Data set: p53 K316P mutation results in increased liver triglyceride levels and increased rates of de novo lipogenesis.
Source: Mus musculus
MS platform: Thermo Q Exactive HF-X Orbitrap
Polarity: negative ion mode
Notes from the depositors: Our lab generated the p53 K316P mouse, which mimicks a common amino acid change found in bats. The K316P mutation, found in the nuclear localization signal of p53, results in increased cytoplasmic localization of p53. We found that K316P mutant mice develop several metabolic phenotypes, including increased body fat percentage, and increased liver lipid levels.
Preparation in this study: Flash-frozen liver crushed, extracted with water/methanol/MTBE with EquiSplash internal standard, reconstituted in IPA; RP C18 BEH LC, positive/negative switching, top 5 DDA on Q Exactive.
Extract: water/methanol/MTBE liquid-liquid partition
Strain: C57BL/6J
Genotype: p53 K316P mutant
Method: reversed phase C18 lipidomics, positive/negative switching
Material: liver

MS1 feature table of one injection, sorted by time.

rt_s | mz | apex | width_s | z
871 | 447.0270 | 8.7e4 | 18 | -
871 | 493.0489 | 8.4e4 | 16 | -
872 | 898.1067 | 4.0e5 | 24 | -
872 | 1478.0081 | 3.7e5 | 12 | -
872 | 1470.9496 | 1.6e5 | 12 | -
872 | 250.9946 | 1.4e5 | 89 | -
872 | 648.0476 | 1.4e5 | 45 | -
872 | 436.9854 | 1.3e5 | 11 | -
872 | 743.5439 | 1.2e5 | 7 | -
872 | 601.0306 | 1.1e5 | 12 | -
872 | 477.0167 | 1.1e5 | 24 | -
872 | 521.0238 | 1.1e5 | 27 | -
872 | 828.5757 | 1.1e5 | 23 | -
872 | 431.0329 | 9.3e4 | 24 | -
872 | 379.0199 | 8.5e4 | 5 | -
872 | 449.0421 | 8.3e4 | 11 | -
872 | 390.9825 | 7.9e4 | 19 | -
872 | 434.9881 | 7.7e4 | 8 | -
874 | 956.8665 | 8.6e5 | 8 | 1
874 | 1063.9186 | 5.6e5 | 7 | 1
874 | 340.2036 | 1.9e5 | 14 | -
874 | 969.9951 | 1.8e5 | 7 | -
874 | 619.0206 | 1.4e5 | 14 | -
874 | 420.9919 | 1.2e5 | 57 | -
874 | 302.9875 | 1.2e5 | 17 | -
874 | 577.5939 | 1.2e5 | 28 | -
874 | 529.3056 | 1.2e5 | 7 | -
874 | 535.0020 | 1.1e5 | 19 | -
874 | 835.5332 | 1.1e5 | 11 | -
874 | 354.9816 | 9.8e4 | 37 | -
874 | 378.9815 | 9.2e4 | 10 | -
874 | 512.9980 | 8.6e4 | 8 | -
874 | 454.9950 | 8.5e4 | 23 | -
874 | 272.9967 | 7.6e4 | 23 | -
875 | 266.1518 | 3.6e5 | 14 | -
875 | 920.8226 | 2.4e5 | 5 | -
875 | 487.0204 | 1.7e5 | 68 | -
875 | 280.9843 | 1.4e5 | 39 | -
875 | 886.5543 | 1.4e5 | 9 | -
875 | 268.9855 | 1.3e5 | 11 | -
